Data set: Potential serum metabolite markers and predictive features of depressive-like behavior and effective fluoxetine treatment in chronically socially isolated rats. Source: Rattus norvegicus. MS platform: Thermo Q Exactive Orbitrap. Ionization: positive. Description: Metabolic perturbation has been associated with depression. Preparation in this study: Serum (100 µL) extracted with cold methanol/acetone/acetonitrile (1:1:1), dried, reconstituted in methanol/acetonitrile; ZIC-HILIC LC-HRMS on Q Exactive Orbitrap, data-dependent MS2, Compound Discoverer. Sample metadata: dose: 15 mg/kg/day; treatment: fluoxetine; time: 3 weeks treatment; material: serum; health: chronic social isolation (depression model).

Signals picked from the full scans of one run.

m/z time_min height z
180.0991 11.59 1.5e5 -
105.0525 11.59 1.4e5 -
458.9445 11.59 1.3e5 -
90.9738 11.64 7.0e5 -
226.9664 11.64 3.6e5 -
90.9863 11.64 1.1e5 -
621.9294 11.69 1.5e6 -
689.9167 11.69 1.4e6 -
757.9036 11.69 1.2e6 -
696.3889 11.69 4.7e5 -
83.0576 11.69 4.6e5 -
730.8902 11.69 1.6e5 -
692.8325 11.69 9.0e4 -
296.0082 11.69 8.3e4 -
104.1068 11.75 1.6e6 -
376.9910 11.75 1.6e6 -
151.0475 11.75 1.0e6 -
260.0111 11.75 8.0e5 -
365.1048 11.75 2.5e5 -
121.9742 11.75 1.1e5 -
124.0386 11.75 8.2e4 -
231.1698 11.80 1.5e6 -
863.9585 11.86 9.1e5 2
885.9413 11.86 8.3e5 2
874.9492 11.86 7.9e5 2
852.9675 11.86 4.8e5 2
176.1279 11.86 3.2e5 -
90.9802 11.86 3.0e5 -
433.0921 11.86 1.0e5 -
274.0588 11.91 1.3e6 -
235.0660 11.91 7.3e5 -
371.0402 11.91 2.9e5 -
108.0679 11.91 2.6e5 -
241.0289 11.91 1.3e5 -
181.0080 11.91 1.2e5 -
118.0648 11.91 7.2e4 -
114.0660 11.96 1.6e6 -
255.9773 11.96 1.0e6 -
213.0840 11.96 9.6e5 -
186.1056 11.96 8.3e5 -
192.0370 11.96 7.7e5 -
83.0627 11.96 6.2e5 -
83.0576 11.96 5.4e5 -
209.9457 11.96 7.3e4 -
238.1095 11.96 6.5e4 -
148.0732 12.02 1.7e6 -
152.0315 12.02 1.7e6 -
102.0548 12.02 1.0e6 -
146.0809 12.02 8.2e5 -
191.0301 12.02 6.7e5 -
187.9904 12.02 3.1e5 -
80.0494 12.02 2.5e5 -
304.1490 12.02 1.9e5 -
112.0391 12.02 1.9e5 -
125.0708 12.02 1.8e5 -
82.0650 12.02 1.7e5 -
268.9821 12.02 1.6e5 -
144.0653 12.02 1.4e5 -
178.0707 12.02 1.1e5 -
79.0415 12.02 1.0e5 -
282.1176 12.02 7.6e4 -
125.0758 12.02 7.4e4 -
124.0884 12.02 7.3e4 -
82.0416 12.02 6.1e4 -
67.0291 12.02 5.6e4 -
149.0264 12.07 8.1e5 -
79.0429 12.07 7.4e5 -
60.0558 12.07 3.7e5 -
518.3203 12.07 2.3e5 -
190.0306 12.07 1.9e5 -
544.3384 12.07 1.4e5 -
212.0124 12.07 1.3e5 -
175.1074 12.07 1.1e5 -
542.3204 12.07 9.5e4 -
74.0600 12.13 9.7e5 1
158.1173 12.13 3.8e5 -
318.0642 12.13 1.7e5 -
138.0547 12.13 1.6e5 -
345.0748 12.13 1.4e5 -
87.0551 12.18 1.7e6 -
132.0765 12.18 1.3e6 1
116.0340 12.18 9.8e5 -
277.0375 12.18 6.7e5 -
304.0483 12.18 5.8e5 -
74.0236 12.18 4.7e5 -
165.0877 12.18 3.2e5 -
203.1022 12.18 2.8e5 -
154.0205 12.18 2.3e5 -
70.0287 12.18 2.2e5 -
157.0604 12.18 2.2e5 -
189.0866 12.18 1.3e5 -
156.0765 12.18 1.2e5 -
111.0915 12.18 9.4e4 -
497.3421 12.18 7.9e4 -
221.9981 12.18 4.0e4 -
123.0914 12.18 3.5e4 -
173.0918 12.24 1.6e6 -
150.0758 12.24 9.9e5 -
127.0864 12.24 6.9e5 -
234.0820 12.24 3.4e5 -
274.0891 12.24 9.0e4 -
251.0996 12.24 5.6e4 -
75.0554 12.24 3.3e4 -
92.0367 12.24 3.0e4 -
896.4838 12.29 7.1e5 2
249.1075 12.29 5.4e5 -
553.7763 12.29 9.0e4 2
265.1111 12.29 9.0e4 -
140.0704 12.29 7.0e4 -
345.0248 12.29 5.7e4 -
146.1173 12.29 3.5e4 -
129.0737 12.29 2.6e4 -
80.0368 12.29 2.2e4 -
139.0550 12.35 6.9e5 -
175.0823 12.35 3.2e5 -
178.0084 12.35 2.0e5 -
234.0967 12.35 1.9e5 -
252.1072 12.35 1.6e5 -
183.0189 12.35 9.7e4 -
199.9902 12.35 7.0e4 -
215.1248 12.35 5.5e4 -
158.9638 12.40 2.0e5 -
157.0969 12.40 7.8e4 -
143.0812 12.40 6.8e4 -
145.1051 12.40 5.3e4 -
362.9254 12.40 3.7e4 -
238.1150 12.40 3.4e4 -
83.0724 12.40 3.2e4 -
108.0573 12.40 2.5e4 -
200.2370 12.40 2.3e4 -
60.0558 12.45 4.9e5 -
151.0861 12.45 2.9e4 -
127.0500 12.45 2.2e4 -
144.9819 12.51 8.7e5 -
84.0806 12.51 5.8e5 -
164.0915 12.51 5.1e5 -
141.1132 12.51 4.9e5 -
148.0424 12.51 1.8e5 -
135.0026 12.51 1.5e5 -
310.1124 12.51 1.1e5 -
291.1178 12.51 7.0e4 -
380.2549 12.51 6.6e4 -
270.9768 12.51 4.8e4 -
353.0921 12.51 4.3e4 -
273.1075 12.51 4.3e4 -
216.9224 12.51 3.8e4 -
83.0811 12.51 3.1e4 -
107.9667 12.51 3.0e4 -
113.9632 12.51 2.1e4 -
229.1178 12.57 1.4e6 1
309.1285 12.57 6.6e5 1
212.1001 12.57 2.4e5 -
860.4705 12.57 1.7e5 1
124.0887 12.57 1.1e5 -
331.1104 12.57 1.1e5 -
406.1324 12.57 8.7e4 -
156.0419 12.57 5.9e4 -
737.8809 12.57 5.2e4 -
155.0806 12.57 4.3e4 -
92.1101 12.57 3.8e4 -
118.0815 12.57 2.8e4 -
123.0805 12.57 2.5e4 -
177.1343 12.57 2.2e4 -
113.1071 12.62 1.0e6 1
402.1254 12.62 4.5e5 1
249.0452 12.62 2.8e5 -
366.3354 12.62 3.0e4 -
227.0633 12.68 3.8e5 -
188.0551 12.68 3.4e5 -
142.0497 12.68 1.9e5 -
302.2066 12.68 1.4e5 -
177.0867 12.68 1.3e5 -
254.0935 12.68 2.6e4 -
214.0584 12.73 1.0e6 -
115.0864 12.73 7.3e5 -
177.1001 12.73 6.8e5 -
84.0806 12.73 6.1e5 -
114.0548 12.73 5.3e5 -
133.0969 12.73 3.4e5 -
141.0654 12.73 3.2e5 -
271.0481 12.73 2.9e5 -
160.0733 12.73 2.9e5 -
86.0598 12.73 2.6e5 -
67.0417 12.73 2.6e5 -
181.0584 12.73 1.7e5 -
153.0633 12.73 1.6e5 -
130.0973 12.73 1.4e5 -
126.0660 12.73 6.4e4 -
68.0495 12.73 4.0e4 -
153.1019 12.73 3.7e4 -
158.1537 12.73 3.0e4 -
138.0660 12.73 3.0e4 -
566.3200 12.73 3.0e4 -
83.0465 12.73 3.0e4 -
116.0747 12.73 2.9e4 -
96.0573 12.73 2.6e4 -
188.0703 12.73 2.4e4 -
111.0439 12.73 2.1e4 -
220.0664 12.79 9.4e5 -
83.0580 12.79 5.6e5 -
122.0810 12.79 4.4e5 -
496.3386 12.79 2.5e5 -
176.0924 12.79 1.5e5 -
520.3388 12.79 1.5e5 -
79.9897 12.79 1.4e5 -
76.0756 12.79 8.4e4 -
83.0514 12.79 8.2e4 -
759.5704 12.79 7.6e4 -
522.3544 12.79 6.3e4 -
454.1543 12.79 5.9e4 -
236.0402 12.79 3.7e4 -
288.1911 12.79 3.6e4 -
294.2268 12.79 2.0e4 -
288.0740 12.84 2.4e5 -
286.1391 12.84 2.0e5 -
191.0659 12.84 1.1e5 -
252.1070 12.84 8.3e4 -
83.0697 12.84 5.4e4 -
154.0584 12.84 3.7e4 -
118.1224 12.84 3.2e4 -
173.1283 12.84 2.7e4 -
520.5073 12.84 2.7e4 -
401.1732 12.89 3.0e5 -
150.0580 12.89 2.1e5 -
270.0635 12.89 2.0e5 -
310.0559 12.89 5.5e4 -
295.1130 12.89 4.3e4 -
199.1074 12.89 3.0e4 -
114.0660 12.95 1.3e6 -
834.8875 12.95 8.1e5 2
270.0998 12.95 5.7e5 -
60.0558 12.95 5.0e5 -
72.0807 12.95 4.8e5 -
89.0686 12.95 1.8e5 -
274.0915 12.95 8.6e4 -
651.2435 12.95 7.7e4 -
845.8777 12.95 6.7e4 2
656.1985 12.95 6.1e4 -
292.1016 12.95 5.5e4 -
634.2161 12.95 5.2e4 -
244.0923 12.95 5.1e4 -
597.2919 12.95 3.3e4 -
167.0812 12.95 2.6e4 -
531.7689 12.95 2.5e4 -
185.0917 12.95 2.1e4 -
149.0707 12.95 2.1e4 -
100.0788 12.95 2.1e4 -
74.0963 13.00 1.6e6 -
123.0853 13.00 1.4e6 1
403.2289 13.00 1.3e6 1
238.0446 13.00 5.2e5 -
141.1132 13.00 5.1e5 -
266.1591 13.00 3.6e5 -
180.0863 13.00 2.2e5 -
260.0264 13.00 2.1e5 -
758.5670 13.00 1.1e5 -
268.1019 13.00 9.4e4 -
250.0914 13.00 7.4e4 -
782.5665 13.00 7.0e4 -
425.2113 13.00 6.8e4 -
195.0033 13.00 6.5e4 -
138.1022 13.00 5.9e4 -
259.0912 13.00 5.6e4 -
88.0504 13.00 4.9e4 -
103.0864 13.00 4.8e4 -
129.0737 13.00 2.0e4 -
235.0920 13.06 1.1e6 -
298.1002 13.06 8.9e5 1
305.1447 13.06 6.7e5 -
320.0820 13.06 2.2e5 -
522.2015 13.06 1.6e5 -
342.0640 13.06 1.2e5 -
220.0812 13.06 9.1e4 -
126.0547 13.06 9.0e4 -
240.1334 13.06 5.5e4 -
99.0551 13.06 4.8e4 -
195.9931 13.06 3.9e4 -
100.0721 13.06 3.2e4 -
104.1068 13.11 1.6e6 -
144.9819 13.11 1.4e6 1
110.0198 13.11 2.1e5 -
180.9894 13.11 1.1e5 -
181.9879 13.11 1.0e5 -
138.0547 13.11 9.7e4 -
141.9831 13.11 7.2e4 -
215.1023 13.11 6.7e4 -
169.9769 13.11 6.5e4 -
226.0117 13.11 5.8e4 -
186.9807 13.11 5.8e4 -
155.9736 13.11 4.5e4 -
200.9962 13.11 3.7e4 -
167.9983 13.11 2.7e4 -
133.0606 13.17 1.9e5 -
241.0288 13.17 4.6e4 -
142.1166 13.17 3.6e4 -
170.0809 13.17 2.9e4 -
130.1588 13.22 4.5e5 -
295.0951 13.22 1.5e5 -
135.0026 13.22 1.5e5 -
158.9638 13.22 1.1e5 -
124.0755 13.22 6.5e4 -
243.0943 13.22 5.3e4 -
107.9666 13.22 4.7e4 -
146.0598 13.22 4.6e4 -
216.9224 13.22 4.2e4 -
139.0863 13.22 3.9e4 -
221.0763 13.22 3.9e4 -
260.1232 13.22 3.4e4 -
169.0968 13.28 6.2e5 1
152.0703 13.28 5.8e5 1
246.0942 13.28 2.6e5 1
240.1055 13.28 1.2e5 -
134.0598 13.28 1.1e5 -
647.8164 13.28 8.3e4 -
151.0863 13.28 6.4e4 -
270.9768 13.28 6.0e4 -
354.9310 13.28 5.7e4 -
171.1124 13.28 4.6e4 -
188.0915 13.28 3.5e4 -
238.1150 13.28 3.3e4 -
86.0234 13.28 2.8e4 -
181.0080 13.28 2.7e4 -
184.1441 13.33 4.0e5 -
126.0217 13.33 9.8e4 -
338.1547 13.33 9.1e4 -
207.0972 13.33 5.8e4 -
219.0970 13.33 3.4e4 -
760.5783 13.33 2.7e4 -
277.0458 13.39 4.4e5 -
170.1284 13.39 2.5e4 -
137.9981 13.39 2.2e4 -
120.0653 13.44 6.4e5 -
698.3393 13.44 4.9e5 2
262.1027 13.44 9.8e4 -
302.1337 13.44 7.7e4 -
679.3251 13.44 6.2e4 -
130.0609 13.44 2.6e4 -
668.3339 13.50 1.5e6 2
582.2917 13.50 1.4e6 2
266.1590 13.50 3.4e5 -
238.1543 13.50 3.2e5 -
224.1124 13.50 2.7e5 -
288.1909 13.50 2.1e5 1
243.1444 13.50 1.4e5 -
206.1018 13.50 1.2e5 -
786.5980 13.50 5.7e4 1
254.1494 13.50 5.1e4 -
783.5695 13.50 3.4e4 -
83.0408 13.50 3.1e4 -
376.3200 13.50 2.7e4 -
413.2651 13.50 2.6e4 -
132.1017 13.56 1.8e6 -
227.1384 13.56 3.8e5 -
70.0651 13.56 2.3e5 -
643.8059 13.56 2.2e5 2
163.0710 13.56 7.9e4 -
667.2380 13.56 4.7e4 -
189.0730 13.56 4.3e4 -
811.6014 13.56 3.7e4 -
784.5794 13.56 3.6e4 -
173.1282 13.56 3.2e4 -
230.2110 13.56 3.1e4 -
780.5487 13.56 2.9e4 -
238.0825 13.56 2.5e4 -
200.2369 13.56 2.2e4 -
474.2547 13.61 1.1e5 2
238.0889 13.61 7.3e4 -
123.0804 13.61 2.9e4 -
368.4241 13.61 2.5e4 -
82.0651 13.61 2.1e4 -
777.3737 13.67 1.8e6 2
870.4050 13.67 2.6e5 2
788.3644 13.67 1.5e5 2
83.0688 13.67 7.9e4 -
250.1770 13.67 5.3e4 -
246.1080 13.67 3.8e4 -
274.1752 13.67 3.7e4 -
105.0738 13.67 2.2e4 -
256.1749 13.67 2.0e4 -
260.0523 13.73 2.1e5 -
305.1236 13.73 8.6e4 -
227.1747 13.73 5.3e4 -
182.0920 13.78 2.5e5 -
268.1021 13.78 3.7e4 -
112.0391 13.84 2.6e4 -
162.1121 13.89 8.9e5 -
154.9898 13.89 7.1e5 -
130.1588 13.89 4.6e5 -
138.9950 13.89 4.5e5 -
224.0112 13.89 3.0e5 -
187.1437 13.89 2.9e5 -
60.0445 13.89 2.5e5 -
139.9875 13.89 2.2e5 -
196.0163 13.89 1.9e5 -
180.0215 13.89 1.8e5 -
181.0140 13.89 1.7e5 -
141.9579 13.89 1.1e5 -
153.0105 13.89 8.9e4 -
137.9871 13.89 8.0e4 -
810.5980 13.89 6.4e4 -
